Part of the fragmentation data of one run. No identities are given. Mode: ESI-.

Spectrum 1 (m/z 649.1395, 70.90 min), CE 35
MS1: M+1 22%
strong (>30%): 605.296
medium (5-30%): 254.289 272.189 273.125 274.176 586.462 603.017 613.408 631.039
weak (<5%): 375.415 522.706 581.509 619.292

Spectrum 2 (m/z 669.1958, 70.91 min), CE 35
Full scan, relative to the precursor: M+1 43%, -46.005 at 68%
strong (>30%): 623.290 625.395
medium (5-30%): 311.245 339.235 464.402 472.455 483.160 489.599 491.301 509.991 523.586 547.347 553.368 573.223 605.211 624.102 635.290 637.555 639.174 647.356 650.415 651.449

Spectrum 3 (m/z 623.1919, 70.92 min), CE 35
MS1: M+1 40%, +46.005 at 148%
strong (>30%): 365.143 503.178
medium (5-30%): 339.211 383.025 459.206
weak (<5%): 380.240

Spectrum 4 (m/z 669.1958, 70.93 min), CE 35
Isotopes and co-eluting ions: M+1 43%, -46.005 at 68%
strong (>30%): 306.009 624.174 632.517 648.562
medium (5-30%): 317.193 422.108 439.208 545.416 574.309 584.770 586.375 602.299 604.259 606.480 607.239 609.261 626.578 637.697 638.368 649.717 651.249 651.956

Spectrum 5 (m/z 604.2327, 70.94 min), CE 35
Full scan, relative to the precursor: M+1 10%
strong (>30%): 526.319 560.300 586.454
medium (5-30%): 269.106 400.185 451.379 473.134 482.495 508.304 542.079 563.327
weak (<5%): 439.246

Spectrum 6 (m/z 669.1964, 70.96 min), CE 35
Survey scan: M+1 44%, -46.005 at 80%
strong (>30%): 623.226 650.769
medium (5-30%): 194.014 272.337 294.214 380.190 389.386 401.052 439.986 548.624 573.834 581.601 589.322 595.162 625.591 631.291 632.711 649.406 650.138 654.322
weak (<5%): 254.133 360.328

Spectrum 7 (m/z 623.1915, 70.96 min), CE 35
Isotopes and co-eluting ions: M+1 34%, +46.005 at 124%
strong (>30%): 365.214 503.116
medium (5-30%): 339.175 383.026 459.349

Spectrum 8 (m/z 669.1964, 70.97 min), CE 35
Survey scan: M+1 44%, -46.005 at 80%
strong (>30%): 306.020 514.293 582.657 608.885 624.042 626.392 638.485 652.444
medium (5-30%): 253.109 293.922 311.243 357.184 414.219 471.354 499.033 573.346 576.087 585.298 586.422 597.017 603.122 647.291

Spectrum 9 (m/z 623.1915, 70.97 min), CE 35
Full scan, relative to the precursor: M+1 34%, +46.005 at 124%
strong (>30%): 365.128 503.138 504.154
medium (5-30%): 339.185 366.132 383.112 459.211

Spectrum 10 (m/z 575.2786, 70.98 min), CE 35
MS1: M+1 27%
strong (>30%): 359.334 413.366
medium (5-30%): 215.073 261.201 395.253 446.127 457.187 557.250

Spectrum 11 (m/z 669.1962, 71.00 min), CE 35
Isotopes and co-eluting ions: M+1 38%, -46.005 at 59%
strong (>30%): 622.999
medium (5-30%): 328.132 397.431 415.384 426.377 605.055 609.382 628.182 639.402 650.821 651.707 653.002
weak (<5%): 294.151 310.267 381.654 461.175 595.526 612.353

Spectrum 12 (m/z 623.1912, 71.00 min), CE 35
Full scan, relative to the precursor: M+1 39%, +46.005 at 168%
strong (>30%): 365.132 503.224
medium (5-30%): 339.184 383.127 459.291

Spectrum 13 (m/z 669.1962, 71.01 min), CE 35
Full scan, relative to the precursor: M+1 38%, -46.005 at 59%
strong (>30%): 306.241 470.544 624.154 625.383 651.521
medium (5-30%): 206.968 259.002 296.042 311.384 312.218 320.104 390.205 413.355 417.363 480.267 487.074 513.092 531.394 540.885 626.353 640.008 652.246

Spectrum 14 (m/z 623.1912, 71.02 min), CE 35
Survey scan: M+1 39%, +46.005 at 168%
strong (>30%): 365.168 503.188
medium (5-30%): 339.154 366.250 383.034 459.289 504.161

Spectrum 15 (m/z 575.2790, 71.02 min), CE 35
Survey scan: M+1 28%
strong (>30%): 359.284
medium (5-30%): 215.088 413.287 446.154

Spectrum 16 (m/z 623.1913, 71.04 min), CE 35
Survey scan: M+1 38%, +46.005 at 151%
strong (>30%): 365.153 503.113
medium (5-30%): 339.115 366.151 383.121 504.150
weak (<5%): 459.204

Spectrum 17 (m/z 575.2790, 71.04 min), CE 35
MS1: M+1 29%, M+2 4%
strong (>30%): 359.350
medium (5-30%): 215.072 413.404 446.154 457.247
weak (<5%): 261.043 557.024

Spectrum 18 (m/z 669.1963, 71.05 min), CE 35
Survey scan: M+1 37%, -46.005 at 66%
strong (>30%): 627.437 652.679
medium (5-30%): 285.064 293.994 305.745 423.302 449.378 499.053 503.053 504.353 533.246 599.347 610.385 625.104 628.053 635.488 637.300 638.788 639.645 641.509 653.669 656.810

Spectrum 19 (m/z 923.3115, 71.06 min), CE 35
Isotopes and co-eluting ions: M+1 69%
strong (>30%): 727.318 747.254 875.216 905.307
medium (5-30%): 551.241 567.430 699.276 726.489 729.283 781.213 887.224
weak (<5%): 519.349 549.403

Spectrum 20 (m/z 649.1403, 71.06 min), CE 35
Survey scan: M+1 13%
strong (>30%): 605.258
medium (5-30%): 261.131 272.318 312.792 455.282 503.507 542.109 564.257 616.783 630.319 631.366 634.204
weak (<5%): 273.144 444.921 603.449

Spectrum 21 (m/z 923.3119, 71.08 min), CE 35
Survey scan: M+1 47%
strong (>30%): 727.265 747.273 875.309 905.378
medium (5-30%): 519.179 567.270 711.381 729.300 781.373 887.160
weak (<5%): 725.466 874.702 879.426

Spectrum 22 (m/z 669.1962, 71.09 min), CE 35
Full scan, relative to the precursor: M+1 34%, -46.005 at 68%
strong (>30%): 306.119 317.315 409.505 495.430 503.500 507.191 575.237 583.540 584.387 615.694 625.511 627.339 635.347 638.282 639.438 640.067 641.396 652.747
medium (5-30%): 286.090 444.355 611.460 629.446

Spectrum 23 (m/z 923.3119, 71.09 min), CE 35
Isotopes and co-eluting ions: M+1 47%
strong (>30%): 728.280 748.375 876.327 905.400 906.335
medium (5-30%): 425.148 534.314 568.179 727.407 729.236 730.337 747.432 781.533 782.313 875.447 879.574 888.271
weak (<5%): 550.271 552.280 606.448 712.334

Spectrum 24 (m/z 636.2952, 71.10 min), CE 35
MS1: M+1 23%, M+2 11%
strong (>30%): 342.165 376.154 394.233
medium (5-30%): 216.141 324.133 359.755 452.166 547.924 592.592 618.257
weak (<5%): 298.356 558.272 591.970 602.412

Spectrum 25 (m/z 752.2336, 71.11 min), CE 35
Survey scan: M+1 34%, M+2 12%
strong (>30%): 623.289
medium (5-30%): 705.550

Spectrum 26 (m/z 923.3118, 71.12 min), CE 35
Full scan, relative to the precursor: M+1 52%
strong (>30%): 727.267 747.263 875.343 905.257
medium (5-30%): 551.357 567.373 729.355 781.257 887.252
weak (<5%): 519.258 549.323

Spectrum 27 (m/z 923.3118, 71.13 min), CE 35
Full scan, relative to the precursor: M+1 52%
strong (>30%): 727.424 728.333 747.303 748.279 781.216 875.258 876.366 905.284 906.264
medium (5-30%): 549.272 550.864 567.177 725.107 726.737 729.275 730.362 782.389 799.334 879.528 888.267
weak (<5%): 568.308 699.540

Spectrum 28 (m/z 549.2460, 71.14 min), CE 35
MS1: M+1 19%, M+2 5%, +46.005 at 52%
strong (>30%): 306.155 307.290 497.454 515.194 531.377
medium (5-30%): 254.155 255.120 288.063 288.952 317.297 327.340 333.327 370.888 402.823 420.320 421.491 453.308 471.442 503.232 505.471 513.384 521.312

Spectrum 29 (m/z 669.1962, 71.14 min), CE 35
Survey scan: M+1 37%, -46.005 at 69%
strong (>30%): 306.204 307.061 515.353 623.749 625.226 653.277
medium (5-30%): 317.340 328.377 329.001 330.325 341.199 353.293 423.331 472.388 570.301 572.296 587.387 626.240 626.960 638.848 654.349 656.510

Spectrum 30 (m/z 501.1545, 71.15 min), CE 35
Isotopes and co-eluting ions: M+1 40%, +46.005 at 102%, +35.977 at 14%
strong (>30%): 261.048 381.221
medium (5-30%): 217.107

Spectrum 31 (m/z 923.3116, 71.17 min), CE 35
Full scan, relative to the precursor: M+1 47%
strong (>30%): 727.393 728.313 748.314 876.316 905.364 906.344
medium (5-30%): 519.211 549.351 567.271 568.334 712.158 729.349 730.381 742.373 747.192 781.508 782.424 875.334 888.314
weak (<5%): 520.242 550.367 551.257

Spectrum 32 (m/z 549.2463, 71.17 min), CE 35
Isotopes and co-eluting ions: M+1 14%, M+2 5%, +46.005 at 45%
strong (>30%): 254.177 288.162 289.050 306.146 307.177 471.345 497.350 505.211 515.417 531.367
medium (5-30%): 210.231 316.740 332.670 350.940 371.417 387.211 452.813 453.515 463.176 495.506 513.348 535.185

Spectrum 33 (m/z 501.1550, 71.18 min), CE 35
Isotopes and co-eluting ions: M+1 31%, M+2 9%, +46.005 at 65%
strong (>30%): 261.094 381.199
medium (5-30%): 217.091

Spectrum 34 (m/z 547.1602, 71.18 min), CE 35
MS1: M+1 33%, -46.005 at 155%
strong (>30%): 203.166 306.149 339.175 379.201 386.361 429.149 456.939 484.583 487.072 500.876 501.497 503.351 529.333
medium (5-30%): 294.957 359.445 373.324 375.095 387.400 448.125 475.455 479.307 511.239

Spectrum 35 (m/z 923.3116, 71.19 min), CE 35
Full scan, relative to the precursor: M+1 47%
strong (>30%): 728.406 729.326 748.357 876.498 877.476 906.344 907.344
medium (5-30%): 355.314 568.489 569.432 683.486 701.364 727.438 730.423 731.403 747.342 749.302 781.476 782.319 783.312 801.252 889.269

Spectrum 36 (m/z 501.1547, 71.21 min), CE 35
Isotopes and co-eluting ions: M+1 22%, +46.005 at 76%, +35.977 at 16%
strong (>30%): 261.027 381.126
medium (5-30%): 217.033

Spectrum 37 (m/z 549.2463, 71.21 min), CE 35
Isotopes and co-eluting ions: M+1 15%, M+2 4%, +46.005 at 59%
strong (>30%): 254.123 288.154 306.170 307.255 497.332 513.309 515.495 531.314
medium (5-30%): 179.187 255.206 289.194 370.415 376.368 377.296 382.312 417.385 453.445 462.350 471.426 479.364 504.525 508.391

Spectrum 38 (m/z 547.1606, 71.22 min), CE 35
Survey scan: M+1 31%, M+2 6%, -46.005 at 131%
strong (>30%): 529.265
medium (5-30%): 306.092 325.055 332.282 339.281 373.289 405.142 417.984 420.285 425.945 431.419 435.508 471.198 473.353 487.415 497.072 501.902 503.456 510.153 527.537 528.415 532.550

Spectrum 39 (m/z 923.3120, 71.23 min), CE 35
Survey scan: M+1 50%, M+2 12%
strong (>30%): 728.216 729.353 749.266 877.354 906.289 907.293
medium (5-30%): 354.190 568.333 699.305 727.245 730.294 731.404 747.215 748.171 781.729 782.602 783.456 876.166 889.359
weak (<5%): 519.440 567.126 701.526

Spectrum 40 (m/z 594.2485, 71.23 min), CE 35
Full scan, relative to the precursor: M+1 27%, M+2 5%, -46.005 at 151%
strong (>30%): 484.321 485.282 498.268 499.272 516.298 517.324 518.346 519.335 542.283 543.374 550.262 551.393 576.224 577.364
medium (5-30%): 415.334 441.329 454.298 466.228 467.306 530.945 560.325 562.267

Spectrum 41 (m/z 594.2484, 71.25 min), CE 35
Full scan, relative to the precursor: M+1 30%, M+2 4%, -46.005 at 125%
strong (>30%): 484.323 498.307 516.291 518.250 550.345 576.317
medium (5-30%): 415.342 542.300 560.181
weak (<5%): 440.410 532.257 562.394

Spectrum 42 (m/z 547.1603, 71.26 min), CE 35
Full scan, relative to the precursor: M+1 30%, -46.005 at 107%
strong (>30%): 207.135 214.240 273.041 383.209 385.178 404.156 484.172 501.555 503.027 511.063 520.870 529.410
medium (5-30%): 283.117 300.195 306.265 341.092 431.229 475.436 485.516 500.305 530.439 531.526

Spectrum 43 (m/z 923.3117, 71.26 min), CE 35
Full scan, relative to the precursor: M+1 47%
strong (>30%): 728.341 729.313 748.264 749.309 876.230 877.353 906.246 907.273
medium (5-30%): 550.420 551.151 552.512 568.226 700.333 725.960 727.619 730.339 747.074 782.361 783.245 888.318
weak (<5%): 567.279 742.295

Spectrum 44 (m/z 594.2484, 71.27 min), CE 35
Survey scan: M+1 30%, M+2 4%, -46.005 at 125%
strong (>30%): 485.329 498.292 499.347 516.302 517.343 519.280 550.220 551.278 576.249 577.286
medium (5-30%): 416.307 455.501 467.346 484.267 511.389 518.256 533.253 542.271 543.233 560.284 561.355
weak (<5%): 454.476

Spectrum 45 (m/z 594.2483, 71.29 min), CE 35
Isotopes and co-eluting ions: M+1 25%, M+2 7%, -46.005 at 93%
strong (>30%): 484.264 498.318 516.310 518.285 550.334 576.200
medium (5-30%): 454.327 542.262
weak (<5%): 415.372 416.328 440.394 466.338 560.418 562.355

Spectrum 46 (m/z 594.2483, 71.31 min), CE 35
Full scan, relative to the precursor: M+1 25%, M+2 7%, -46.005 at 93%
strong (>30%): 484.323 498.293 516.312 517.324 518.268 542.247 550.237 551.269 576.244
medium (5-30%): 415.269 416.292 440.409 454.305 466.318 485.282 499.381 519.308 543.282 560.218 577.264
weak (<5%): 441.346 562.213

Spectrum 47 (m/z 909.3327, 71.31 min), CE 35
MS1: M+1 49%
strong (>30%): 714.342 862.417 863.517 892.449 893.371
medium (5-30%): 699.764 700.482 713.306 715.392 728.375 729.441 734.393 735.440 768.360 769.561 861.749 874.394 875.598
weak (<5%): 716.507 733.759 786.621

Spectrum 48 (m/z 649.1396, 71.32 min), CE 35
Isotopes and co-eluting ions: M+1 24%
strong (>30%): 603.016 605.240
medium (5-30%): 511.477 528.037 541.158 555.302 573.345 604.012 613.308
weak (<5%): 616.827

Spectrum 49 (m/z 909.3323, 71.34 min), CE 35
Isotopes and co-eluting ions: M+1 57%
strong (>30%): 713.382 861.371 891.364
medium (5-30%): 699.359 712.330 727.353 733.376 767.294 873.451
weak (<5%): 715.399

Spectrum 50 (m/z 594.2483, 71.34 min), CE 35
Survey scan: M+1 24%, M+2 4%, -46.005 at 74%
strong (>30%): 484.352 498.305 516.406 518.276 550.313 576.266
medium (5-30%): 440.407 454.400 542.407 560.379
weak (<5%): 532.223

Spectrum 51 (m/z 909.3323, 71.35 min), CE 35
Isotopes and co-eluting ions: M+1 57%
strong (>30%): 863.479 892.481 893.411
medium (5-30%): 713.226 714.291 715.457 728.365 729.294 734.381 735.393 768.428 769.399 862.358 875.505
weak (<5%): 757.525 767.628

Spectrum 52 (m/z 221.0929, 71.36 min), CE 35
strong (>30%): 149.996 161.959 204.044
medium (5-30%): 203.122

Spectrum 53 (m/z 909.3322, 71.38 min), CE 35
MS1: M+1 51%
strong (>30%): 713.463 861.359 891.343
medium (5-30%): 699.425 712.537 727.459 733.309 767.422 873.367

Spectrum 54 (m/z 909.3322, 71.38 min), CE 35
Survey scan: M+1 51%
strong (>30%): 713.385 767.344 861.379 862.389 891.377 892.354
medium (5-30%): 699.393 700.440 711.485 712.338 714.364 727.398 728.443 733.402 734.339 768.472 873.335 874.539
weak (<5%): 715.405 716.373

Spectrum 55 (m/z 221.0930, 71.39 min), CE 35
strong (>30%): 149.998 162.098 204.041
medium (5-30%): 203.178
weak (<5%): 151.134

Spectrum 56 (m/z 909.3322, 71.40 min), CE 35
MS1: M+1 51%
strong (>30%): 714.379 862.434 863.492 892.456 893.383
medium (5-30%): 700.475 713.121 715.409 728.367 729.359 734.389 735.375 767.670 768.432 769.424 875.354
weak (<5%): 874.272 891.705

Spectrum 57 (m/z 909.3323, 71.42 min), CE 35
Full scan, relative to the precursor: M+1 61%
strong (>30%): 713.337 767.418 861.373 891.419
medium (5-30%): 699.295 712.300 727.378 733.373 873.326
weak (<5%): 711.404

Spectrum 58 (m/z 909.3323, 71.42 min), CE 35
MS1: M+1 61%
strong (>30%): 713.384 714.381 861.397 862.419 891.371 892.345
medium (5-30%): 699.325 712.518 715.406 727.376 728.419 733.286 734.344 767.383 768.391 873.357 874.472
weak (<5%): 711.568

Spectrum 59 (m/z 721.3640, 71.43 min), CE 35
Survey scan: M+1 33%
strong (>30%): 675.299
medium (5-30%): 397.167
weak (<5%): 255.091

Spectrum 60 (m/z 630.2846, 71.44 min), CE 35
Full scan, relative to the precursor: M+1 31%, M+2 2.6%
strong (>30%): 272.168
medium (5-30%): 210.105 254.052 306.149 357.349

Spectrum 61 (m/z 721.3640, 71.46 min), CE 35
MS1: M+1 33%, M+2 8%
strong (>30%): 675.259
medium (5-30%): 397.262

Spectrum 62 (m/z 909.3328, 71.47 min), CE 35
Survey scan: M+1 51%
strong (>30%): 713.355 714.353 767.369 861.346 862.486 891.321 892.341
medium (5-30%): 699.367 700.457 711.519 712.292 727.347 728.432 733.328 734.415 768.381 873.371 874.554
weak (<5%): 715.414

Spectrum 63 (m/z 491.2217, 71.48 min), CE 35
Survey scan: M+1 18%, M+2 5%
strong (>30%): 231.045 249.135 293.196 361.222 445.346 447.147 454.111 455.312 456.313 457.264 473.309
medium (5-30%): 152.999 195.027 247.220 251.084 259.235 283.127 355.303 395.403 413.297 429.356 444.250

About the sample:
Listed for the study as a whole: Petroselinum crispum, blank sample
Instrument: LTQ-FT (Thermo Fisher Scientific)
Sample: organism: Petroselinum crispum; tissue: root; treatment: cultivation shelf grown; cultivar: Paramount
Dataset: LC-MS analysis of parsley
